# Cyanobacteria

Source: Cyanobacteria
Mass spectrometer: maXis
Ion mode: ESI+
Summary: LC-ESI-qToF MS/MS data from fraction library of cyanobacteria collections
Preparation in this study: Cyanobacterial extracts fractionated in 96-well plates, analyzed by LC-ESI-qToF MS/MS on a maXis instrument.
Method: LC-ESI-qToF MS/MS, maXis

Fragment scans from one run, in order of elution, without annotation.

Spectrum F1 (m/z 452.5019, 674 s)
187.0437 54
199.1103 51
210.0602 42
214.2489 56
215.2580 38
239.1432 49
317.9677 55
377.2211 54
382.2978 41
413.2644 100
450.3098 36
450.3617 49

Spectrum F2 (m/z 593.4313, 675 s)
108.1016 28
129.9905 39
158.9637 36
173.0778 47
199.0938 38
226.9524 59
235.1624 30
320.8564 40
362.9203 31
456.8427 46
492.5555 28
512.4521 32
525.2886 100
526.2958 29
550.2796 32
557.4268 37
561.2393 29
567.2980 63
588.5048 44
589.3231 36
589.4063 31
589.4393 48
590.4048 56
590.4423 77
590.5914 45
591.4014 77
591.4370 58
591.4901 70

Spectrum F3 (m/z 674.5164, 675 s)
175.1106 15
194.1283 8
223.1321 16
233.1138 10
234.1183 9
234.1572 17
235.1293 15
275.1617 100
276.1662 9
304.2357 9
345.2401 18
346.2499 57
347.2552 24
348.2608 13
351.2735 8
363.2514 12
367.2252 25
368.2288 19
375.1628 8
515.4467 8
625.5219 9
627.5342 57
628.5326 22
629.5279 10
653.5092 8
670.4802 8
671.4786 17
672.5248 9

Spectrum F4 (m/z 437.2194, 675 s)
116.0476 44
149.0318 65
161.0557 61
171.1372 45
184.8921 37
185.9026 47
207.0629 37
210.1904 42
251.0573 56
261.1401 43
276.7193 46
300.9688 45
320.8690 37
340.8582 40
347.2666 54
347.6710 39
369.2056 40
371.1580 65
374.2745 45
375.2685 38
419.3272 42
434.2875 100
434.3382 39
435.2126 88
435.2828 42
435.3475 39
435.3900 64
435.5211 52

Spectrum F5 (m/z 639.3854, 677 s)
137.1198 58
165.0873 44
171.0956 42
172.0392 45
177.0876 72
217.0901 46
230.0844 41
265.9710 52
286.3394 51
303.1584 46
311.2565 45
324.1982 47
338.3350 46
367.0254 48
383.2159 60
386.2359 86
467.2192 51
469.3734 43
470.3677 91
569.3124 69
571.3221 44
571.4743 41
573.4409 43
581.4252 48
603.4181 41
607.3893 45
624.3442 45
637.4449 100

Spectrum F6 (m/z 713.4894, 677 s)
173.0954 37
197.1526 34
229.1194 39
236.1646 38
241.1885 40
263.1260 35
265.9625 37
299.2003 40
334.1347 34
337.1938 34
338.9869 44
347.2593 37
371.1600 35
377.1714 100
383.2252 43
431.2704 35
517.3480 67
579.9119 37
613.3535 37
621.4286 37
632.5613 37
645.4803 63
667.4517 42
709.4597 47
709.5031 54
710.5895 42
711.4384 56
711.5327 47

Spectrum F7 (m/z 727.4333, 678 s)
166.0975 22
247.1272 29
263.0952 21
269.1173 33
283.2688 23
311.2850 22
321.1550 28
327.2071 21
343.2497 21
363.2443 23
375.1865 20
398.1876 24
398.2630 23
601.3257 20
629.4204 100
630.4209 22
647.3355 21
658.3649 22
678.5364 23
678.5811 21
685.4352 43
686.4274 49
699.4590 25
723.5183 25
724.5432 36
725.2589 25
725.4106 24
725.4924 55

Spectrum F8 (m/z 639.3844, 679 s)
193.1956 24
202.0527 32
228.1347 28
247.2399 23
283.1147 26
293.1737 27
309.1818 26
311.2534 24
313.1805 25
355.1913 23
363.9425 25
365.3182 27
383.2240 34
432.9280 23
454.3932 25
467.3168 25
469.3657 100
470.3623 24
480.5394 25
527.7727 25
570.3043 38
579.4274 29
580.4806 25
607.8634 26
631.7888 26
636.4510 34
637.4366 76
637.6400 25

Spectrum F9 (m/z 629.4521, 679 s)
110.1011 35
121.1009 31
122.0950 25
179.0711 32
185.1107 28
189.0659 29
219.0940 28
235.1283 27
247.1618 28
249.1494 37
287.1711 31
301.1857 27
303.1888 26
317.2163 29
325.2769 27
373.2309 45
375.2823 27
376.2475 30
561.2568 29
569.4290 27
597.1460 26
625.5217 35
626.3981 27
626.4744 35
627.3666 100
627.4152 30
627.4567 70
627.5344 45

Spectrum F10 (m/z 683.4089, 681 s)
117.0164 30
148.0880 26
149.0510 25
155.0633 31
179.1032 26
207.2115 29
218.0820 26
250.1213 28
250.2251 26
259.1410 25
260.1534 34
324.3733 31
345.2330 38
369.2408 40
398.1881 25
401.9937 25
406.2866 27
427.1960 24
447.3157 24
469.3782 24
499.3936 24
605.4171 30
614.3403 27
679.4960 26
680.5295 31
681.4277 52
681.4716 100
681.5253 24

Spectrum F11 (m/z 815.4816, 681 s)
137.1313 19
150.1269 35
158.9685 44
211.0392 21
225.1180 25
226.9503 47
231.1690 22
268.0935 19
269.9999 22
291.1942 30
320.8737 23
349.2940 20
362.9213 19
393.2513 24
429.3706 25
430.9060 24
447.2399 21
447.9094 21
472.8968 21
522.5965 20
585.4451 27
716.5446 22
769.5709 31
771.5099 23
811.5742 25
812.5364 35
812.6309 36
813.6516 100

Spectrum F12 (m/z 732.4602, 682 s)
151.0794 3
162.9960 3
163.0729 34
214.0888 3
226.9542 7
239.1186 3
281.1161 3
291.0978 23
292.0959 6
361.1457 4
375.1642 6
375.2349 5
376.1584 4
393.1671 100
394.1703 26
410.3443 3
430.9118 11
494.5724 3
498.9009 3
629.4241 8
630.4189 4
667.4532 3
668.4980 4
728.4724 6
729.4744 10
729.7871 4
730.4773 6
730.5427 4

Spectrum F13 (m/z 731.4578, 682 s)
90.9832 3
122.0972 5
125.0974 3
163.0742 33
164.0778 5
166.1360 4
181.1945 3
226.9502 5
252.8689 4
291.0988 29
292.1029 3
307.1898 4
351.9955 3
361.1450 15
362.1481 5
375.1524 3
387.1849 3
393.1685 100
394.1695 22
395.1715 4
430.9093 4
558.4174 3
671.4556 4
699.4662 4
727.4614 8
728.4648 14
728.5109 5
729.4449 6

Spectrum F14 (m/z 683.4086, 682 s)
111.0449 39
119.0900 46
158.9633 41
163.0695 41
201.1486 43
204.1139 42
212.0405 51
232.1684 41
244.1392 45
274.9734 44
280.1723 39
294.9393 56
305.1637 49
343.0544 42
398.3148 43
400.2992 42
435.2335 42
465.5461 41
477.4775 46
498.9041 43
568.4063 49
613.3392 52
679.4446 82
679.5027 46
680.4741 70
680.4940 90
681.4550 100
681.5596 43

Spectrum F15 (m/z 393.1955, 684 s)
149.0165 100
149.0338 54
158.9658 92
159.0687 65
193.0878 45
226.9570 70
243.9371 52
259.2422 55
271.2535 42
311.1201 57
323.0517 63
324.2654 48
327.2216 45
335.0111 53
387.4238 45
387.7568 48
390.3279 42

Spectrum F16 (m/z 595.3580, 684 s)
121.1074 30
135.1156 21
150.1316 24
158.9633 20
161.0983 25
174.0782 25
197.1381 20
212.1681 23
226.9516 42
239.9809 21
282.2950 24
294.9381 23
305.1811 22
315.2090 20
321.1872 21
462.2284 24
469.9191 20
507.3319 21
509.3332 21
525.2794 69
526.3093 31
552.3923 21
556.4438 24
570.7166 27
591.3630 25
592.6299 34
593.3706 73
593.4534 100

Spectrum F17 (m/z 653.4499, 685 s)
122.0974 18
133.1038 33
136.1054 17
147.1233 19
158.9585 19
165.0899 35
217.1163 27
226.9514 48
233.0824 18
261.1430 19
271.0901 19
297.2855 19
313.2749 24
314.2776 18
318.2092 18
339.1957 29
341.2082 32
369.2430 19
370.2517 23
399.2289 26
400.3037 21
566.9154 30
585.0601 18
611.5087 26
650.4771 24
650.5965 18
651.2332 23
651.4547 100

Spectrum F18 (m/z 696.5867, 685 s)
147.0364 11
171.1136 17
198.1876 15
215.1443 11
218.1295 12
219.0975 100
220.1105 14
221.1072 13
261.1451 12
277.2192 21
278.2151 11
299.1642 41
301.1770 18
311.2861 13
323.2586 24
345.1740 11
368.3185 18
369.3212 15
370.2510 39
371.2575 14
373.2640 12
420.8808 14
609.4025 14
651.5309 26
652.5393 18
677.4473 11
693.4810 26
694.4647 12

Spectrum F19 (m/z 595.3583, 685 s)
120.9871 22
130.1652 28
226.9492 40
233.0763 27
259.1817 24
261.1784 29
282.3109 33
283.1152 25
306.8875 25
314.2773 27
320.2574 30
331.2267 29
333.9451 27
341.2033 22
362.9301 27
456.8388 32
515.9080 30
525.2904 63
526.3006 36
534.5849 27
547.2747 36
555.4279 22
563.3387 31
592.6472 28
593.3863 39
593.4537 100
593.5189 40
593.6503 48

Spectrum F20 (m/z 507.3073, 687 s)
144.0781 24
171.0066 22
183.0720 23
193.0878 25
226.9429 23
257.1062 23
308.3391 26
318.2870 23
329.1830 23
371.1618 29
386.1596 23
437.2369 57
438.2339 41
441.2983 100
442.3120 27
459.2139 25
465.3143 24
465.3658 23
469.3350 44
469.3680 45
504.3286 23
504.3740 23
504.4091 28
504.5216 47
505.3568 23
505.4187 44
505.4538 38
505.5139 44

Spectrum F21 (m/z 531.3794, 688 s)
180.1489 19
239.1403 17
261.1463 28
265.1143 18
280.2794 23
282.3139 20
288.3295 20
329.2521 19
353.3677 31
361.1164 17
380.3434 18
400.3795 17
421.1668 17
431.3489 27
431.3939 19
432.3550 17
443.2215 17
445.3751 19
447.3861 23
464.3282 18
469.3635 32
488.4763 18
513.3878 27
528.5485 17
529.3163 27
529.3834 100
529.5546 21
529.8112 29

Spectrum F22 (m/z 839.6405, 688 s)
123.0713 24
156.9551 25
158.9647 41
194.0489 28
199.1639 24
205.0914 23
214.1326 25
226.9533 100
231.1389 25
241.1202 25
291.1932 39
362.9308 39
392.1694 23
430.9138 35
476.3917 24
491.9502 26
498.9070 25
522.5939 34
549.4019 23
566.8942 71
583.2456 27
587.4648 39
634.8766 42
673.5248 25
702.8721 48
703.8683 35
774.5593 27
835.6011 33

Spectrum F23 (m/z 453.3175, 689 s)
187.0722 100
188.0738 13
226.9958 8
228.1088 5
233.1930 6
371.3582 7
385.2534 9
385.3786 12
386.3864 5
387.8185 6
410.4538 5
411.3333 5
411.3967 8
412.3978 15
413.3483 17
417.3333 6
419.3281 5
421.3071 5
430.3923 5
447.3130 5
451.2717 5
451.3480 6
451.4042 5
451.4510 11
453.3206 9

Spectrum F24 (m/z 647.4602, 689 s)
107.1101 17
154.0902 17
179.1049 17
211.0934 31
217.1483 21
235.1760 39
247.1770 45
248.1869 24
305.3015 20
335.3165 21
369.3115 19
407.3500 46
466.4291 17
477.4500 18
507.4643 25
518.4936 23
535.5187 17
559.5025 100
560.5098 66
599.6093 18
601.6174 18
629.5936 63
629.6674 20
630.5927 30
643.5806 20
645.3868 24
645.4233 19
645.6223 33

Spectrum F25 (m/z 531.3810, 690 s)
46.9072 38
165.0878 73
166.0931 34
187.0708 41
226.9948 92
243.9833 36
260.2569 45
263.1382 39
265.1539 38
270.3354 35
301.2288 37
336.8658 36
338.4055 38
363.2236 40
398.4361 52
401.4630 44
431.4297 81
447.4757 44
469.4601 38
471.4750 65
488.5142 35
513.4905 89
514.4879 55
528.6536 46
529.4130 100
529.4824 90
529.5590 56
529.6481 57

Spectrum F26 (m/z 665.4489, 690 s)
123.1429 33
139.1456 31
148.0747 35
151.1068 37
156.2000 30
158.9909 46
163.1792 30
172.1499 31
175.1475 33
176.1182 31
189.1290 30
199.1844 33
204.1488 57
223.1757 30
226.9925 48
227.1329 36
265.1604 32
305.3033 48
313.2821 32
325.2788 35
362.9991 64
383.2921 55
421.2908 32
455.3708 31
463.3950 37
531.5043 43
662.5143 53
663.5488 100

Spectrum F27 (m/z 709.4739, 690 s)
97.0934 13
125.1233 11
219.1473 13
247.1780 34
248.2298 11
263.1774 17
375.2187 14
376.2221 15
377.3387 11
427.3669 13
429.3178 11
467.4361 22
468.4430 17
474.4689 19
476.4246 13
483.4053 12
485.4469 18
559.4783 12
639.5214 12
645.5858 16
646.5621 17
647.5762 14
705.5950 33
705.6575 18
706.6017 18
706.9504 13
707.6173 100
707.6847 31

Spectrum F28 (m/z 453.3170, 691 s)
147.0082 5
187.0716 100
188.0772 6
191.0716 7
205.0959 5
231.1455 7
243.1659 6
289.1465 7
297.1487 6
315.2146 5
344.7059 6
352.2146 7
353.3211 7
365.2232 6
368.8724 6
385.3746 8
386.3759 6
393.2946 7
409.4291 7
410.3441 6
411.3913 9
412.3747 6
413.3432 11
414.3474 8
450.6846 5
451.3076 12
451.3532 9
453.3227 14

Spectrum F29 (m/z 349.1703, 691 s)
213.1338 36
257.1352 36
262.2026 43
262.9961 30
263.1639 43
293.1583 30
293.2401 43
346.3930 36
347.1665 42
347.2399 29
347.3153 100

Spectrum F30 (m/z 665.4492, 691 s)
121.0097 37
150.1542 33
158.9955 53
189.1944 34
204.1466 39
215.1113 36
226.9935 52
228.1444 36
275.2011 39
288.1938 39
293.2374 40
305.2939 34
307.3225 79
313.3285 46
339.2647 42
362.9859 100
383.2860 97
385.3111 38
411.3232 94
412.3331 44
413.3412 43
482.4641 36
508.4094 36
538.4373 34
569.4501 35
605.5577 38
630.4923 34
663.5904 76
